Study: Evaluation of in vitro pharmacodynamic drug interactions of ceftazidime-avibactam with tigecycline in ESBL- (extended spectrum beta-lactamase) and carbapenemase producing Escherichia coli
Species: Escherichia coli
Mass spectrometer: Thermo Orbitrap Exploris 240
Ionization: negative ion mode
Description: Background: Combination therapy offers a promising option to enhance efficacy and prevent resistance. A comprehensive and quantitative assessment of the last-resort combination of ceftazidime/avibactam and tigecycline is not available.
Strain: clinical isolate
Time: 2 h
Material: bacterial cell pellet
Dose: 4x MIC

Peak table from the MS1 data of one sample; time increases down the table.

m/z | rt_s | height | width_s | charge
254.9388 | 476 | 9.6e4 | 9 | -
257.9250 | 476 | 9.6e4 | 14 | -
251.9454 | 476 | 7.5e4 | 16 | -
92.9281 | 477 | 9.3e5 | 5 | -
330.9192 | 477 | 6.0e5 | 7 | 1
75.0088 | 477 | 5.0e5 | 18 | -
258.9212 | 477 | 3.6e5 | 16 | -
220.9712 | 478 | 1.4e5 | 7 | -
311.9123 | 478 | 1.4e5 | 6 | -
129.0559 | 478 | 1.3e5 | 71 | -
278.9750 | 478 | 1.2e5 | 4 | -
135.0760 | 478 | 1.1e5 | 44 | -
154.9476 | 478 | 9.7e4 | 16 | -
184.9274 | 478 | 1.8e6 | 3 | -
209.9492 | 478 | 1.5e6 | 2 | -
210.9318 | 478 | 5.2e5 | 5 | -
312.9085 | 478 | 4.9e5 | 6 | 1
276.9781 | 478 | 3.0e5 | 5 | -
286.9122 | 478 | 2.9e5 | 5 | -
288.9092 | 478 | 1.4e5 | 4 | -
300.9681 | 478 | 1.3e5 | 5 | -
90.0189 | 478 | 1.2e5 | 19 | -
147.0680 | 478 | 1.1e5 | 14 | -
336.8988 | 478 | 1.1e5 | 6 | -
252.9787 | 478 | 8.8e4 | 4 | -
146.0461 | 478 | 7.9e4 | 11 | -
208.9348 | 479 | 1.3e6 | 5 | -
141.0171 | 479 | 1.1e6 | 3 | -
166.8352 | 479 | 5.0e5 | 5 | -
192.9587 | 479 | 2.6e5 | 7 | -
161.8425 | 479 | 2.2e5 | 6 | -
250.9817 | 479 | 2.1e5 | 6 | -
159.8454 | 479 | 1.9e5 | 6 | -
187.0726 | 479 | 1.1e5 | 4 | -
215.0330 | 479 | 8.9e4 | 7 | -
169.8317 | 479 | 7.9e4 | 5 | -
164.8398 | 479 | 1.7e6 | 4 | -
162.8426 | 479 | 1.7e6 | 5 | -
134.8948 | 479 | 1.0e6 | 4 | -
167.8346 | 479 | 8.2e5 | 5 | -
166.8368 | 479 | 4.4e5 | 4 | -
136.8919 | 479 | 3.7e5 | 6 | -
194.9061 | 479 | 3.1e5 | 4 | -
176.9812 | 479 | 2.7e5 | 9 | -
179.9558 | 479 | 2.4e5 | 4 | 1
158.8469 | 479 | 2.1e5 | 6 | -
87.0088 | 479 | 2.1e5 | 46 | -
160.8439 | 479 | 1.4e5 | 4 | -
194.9558 | 479 | 8.7e4 | 8 | -
688.4918 | 479 | 8.4e4 | 7 | 1
96.9698 | 479 | 7.9e4 | 9 | -
60.0173 | 480 | 2.1e6 | 7 | 1
61.0182 | 480 | 1.6e6 | 6 | -
159.9056 | 480 | 1.3e6 | 4 | 1
164.8363 | 480 | 1.0e6 | 5 | -
132.8680 | 480 | 7.2e5 | 5 | -
186.9249 | 480 | 5.5e5 | 3 | -
176.8263 | 480 | 4.8e5 | 4 | -
219.8455 | 480 | 2.1e5 | 3 | -
206.9747 | 480 | 2.1e5 | 3 | -
169.8340 | 480 | 1.7e5 | 3 | -
101.0245 | 480 | 1.7e5 | 36 | -
297.2437 | 480 | 1.2e5 | 105 | -
135.8950 | 480 | 1.2e5 | 6 | -
119.9471 | 480 | 1.1e5 | 5 | -
261.8133 | 480 | 1.1e5 | 3 | -
119.0351 | 480 | 8.8e4 | 74 | -
316.7229 | 480 | 8.6e4 | 3 | -
195.8110 | 481 | 1.8e6 | 4 | 1
108.9021 | 481 | 7.8e5 | 6 | -
110.8991 | 481 | 5.1e5 | 6 | -
132.9465 | 481 | 4.7e5 | 3 | -
153.8688 | 481 | 4.2e5 | 3 | -
134.8650 | 481 | 4.2e5 | 7 | -
137.1047 | 481 | 3.6e5 | 54 | -
155.0020 | 481 | 2.4e5 | 6 | -
201.8022 | 481 | 2.4e5 | 4 | -
134.8663 | 481 | 2.1e5 | 6 | -
136.8634 | 481 | 1.9e5 | 6 | -
253.8269 | 481 | 1.8e5 | 2 | -
221.8426 | 481 | 1.7e5 | 3 | -
258.8192 | 481 | 1.4e5 | 3 | -
123.9022 | 481 | 1.2e5 | 4 | -
189.8615 | 481 | 1.2e5 | 3 | -
146.9661 | 481 | 1.2e5 | 3 | -
178.9785 | 481 | 1.2e5 | 11 | -
332.6971 | 481 | 1.2e5 | 3 | -
167.8369 | 481 | 1.1e5 | 4 | -
210.9463 | 481 | 1.1e5 | 3 | -
334.6944 | 481 | 9.8e4 | 3 | -
193.8157 | 481 | 9.1e4 | 3 | -
85.9997 | 481 | 9.1e4 | 4 | -
318.7203 | 481 | 8.3e4 | 3 | -
258.7642 | 481 | 7.3e4 | 3 | -
105.0380 | 481 | 7.2e4 | 16 | -
118.9697 | 481 | 1.2e5 | 6 | -
105.9896 | 481 | 1.1e5 | 4 | -
116.0719 | 481 | 9.0e4 | 53 | -
112.8962 | 481 | 8.2e4 | 7 | -
89.0245 | 482 | 1.3e6 | 40 | -
83.0252 | 482 | 8.3e5 | 11 | 1
102.0562 | 482 | 3.5e5 | 6 | -
116.9726 | 482 | 3.1e5 | 8 | -
283.2644 | 482 | 1.9e5 | 54 | -
196.9944 | 482 | 1.3e5 | 4 | -
94.9654 | 482 | 1.1e5 | 2 | -
221.0308 | 483 | 4.6e5 | 2 | -
119.0171 | 483 | 2.1e5 | 4 | -
256.2365 | 483 | 1.3e5 | 53 | -
304.8562 | 483 | 1.3e5 | 6 | -
171.1029 | 483 | 9.3e4 | 55 | -
200.0332 | 483 | 7.3e4 | 3 | -
269.2124 | 483 | 2.4e5 | 105 | -
402.8336 | 483 | 1.1e5 | 6 | -
306.8534 | 483 | 9.2e4 | 5 | -
156.9860 | 484 | 3.4e5 | 7 | -
157.0169 | 484 | 2.3e5 | 3 | -
156.9633 | 484 | 2.0e5 | 4 | -
156.9846 | 484 | 1.7e5 | 8 | -
118.9309 | 484 | 1.4e5 | 7 | -
404.8309 | 484 | 1.3e5 | 4 | -
500.8105 | 484 | 9.9e4 | 5 | -
598.7868 | 484 | 7.4e4 | 4 | -
510.9344 | 484 | 1.2e5 | 9 | -
136.9417 | 484 | 1.0e5 | 7 | -
510.8389 | 484 | 1.0e5 | 8 | -
332.8962 | 484 | 9.8e4 | 6 | -
301.0005 | 484 | 8.2e4 | 5 | -
410.9040 | 484 | 8.0e4 | 11 | -
328.9008 | 485 | 1.1e6 | 7 | 1
426.8780 | 485 | 1.1e6 | 7 | 1
524.8547 | 485 | 6.3e5 | 6 | 1
159.9654 | 485 | 2.3e5 | 7 | -
412.8623 | 485 | 1.4e5 | 6 | -
430.8731 | 485 | 1.1e5 | 7 | -
649.8774 | 485 | 1.1e5 | 5 | -
502.8077 | 485 | 1.0e5 | 7 | -
232.9208 | 485 | 9.6e4 | 7 | -
844.8275 | 485 | 8.7e4 | 5 | -
496.9548 | 485 | 8.6e4 | 7 | -
818.7848 | 485 | 7.8e4 | 7 | -
128.9597 | 485 | 7.6e4 | 7 | -
435.9518 | 485 | 7.4e4 | 8 | -
646.8757 | 486 | 1.5e6 | 6 | 1
338.9296 | 486 | 1.0e6 | 7 | 1
622.8314 | 486 | 4.2e5 | 6 | 1
454.9180 | 486 | 2.6e5 | 6 | 1
230.9235 | 486 | 2.4e5 | 6 | -
396.9801 | 486 | 2.4e5 | 11 | 1
720.8081 | 486 | 1.8e5 | 6 | -
722.8058 | 486 | 1.5e5 | 6 | -
552.8948 | 486 | 1.4e5 | 6 | -
730.8369 | 486 | 1.2e5 | 6 | -
453.8969 | 486 | 9.8e4 | 8 | -
408.9119 | 486 | 8.8e4 | 9 | -
732.8356 | 486 | 8.6e4 | 5 | -
314.8851 | 486 | 7.9e4 | 7 | -
60.9894 | 486 | 7.6e4 | 4 | -
506.8885 | 486 | 7.4e4 | 8 | -
592.9334 | 486 | 7.3e4 | 7 | 1
436.9068 | 486 | 9.7e5 | 7 | 1
744.8525 | 486 | 5.1e5 | 6 | 1
534.8835 | 486 | 4.9e5 | 6 | 1
240.9524 | 486 | 2.6e5 | 7 | -
356.9415 | 486 | 1.8e5 | 6 | -
842.8292 | 486 | 1.7e5 | 6 | -
314.9803 | 486 | 1.5e5 | 17 | -
528.8500 | 486 | 1.2e5 | 6 | -
355.9200 | 486 | 9.8e4 | 7 | -
414.8599 | 486 | 8.8e4 | 6 | -
626.8268 | 486 | 8.2e4 | 6 | -
650.8718 | 487 | 9.9e4 | 5 | -
820.7832 | 487 | 8.5e4 | 6 | -
434.9485 | 487 | 5.8e5 | 9 | -
532.9251 | 487 | 3.0e5 | 8 | 1
632.8601 | 487 | 3.0e5 | 6 | -
494.9568 | 487 | 1.8e5 | 9 | 1
630.9017 | 487 | 1.8e5 | 6 | -
551.9003 | 487 | 1.3e5 | 7 | -
634.8579 | 487 | 1.2e5 | 6 | -
156.9835 | 487 | 1.0e5 | 7 | -
180.0880 | 487 | 9.7e4 | 13 | -
157.0005 | 487 | 7.8e4 | 4 | -
336.9714 | 488 | 5.3e5 | 11 | 1
157.0174 | 488 | 2.6e5 | 8 | -
436.9463 | 488 | 1.4e5 | 9 | -
61.0181 | 489 | 2.0e6 | 10 | -
238.9941 | 489 | 2.8e5 | 12 | -
412.9577 | 489 | 1.6e5 | 12 | -
420.9329 | 489 | 1.0e5 | 11 | -
156.9990 | 489 | 9.4e4 | 7 | -
299.0026 | 489 | 2.7e5 | 15 | -
322.9556 | 489 | 8.4e4 | 7 | -
159.9655 | 491 | 1.9e5 | 7 | -
212.1155 | 492 | 9.6e4 | 4 | -
119.0172 | 493 | 2.1e5 | 11 | -
352.2135 | 493 | 1.5e5 | 9 | 1
240.9698 | 493 | 9.4e4 | 39 | -
61.0181 | 493 | 1.9e6 | 2 | -
221.0309 | 493 | 4.6e5 | 6 | 1
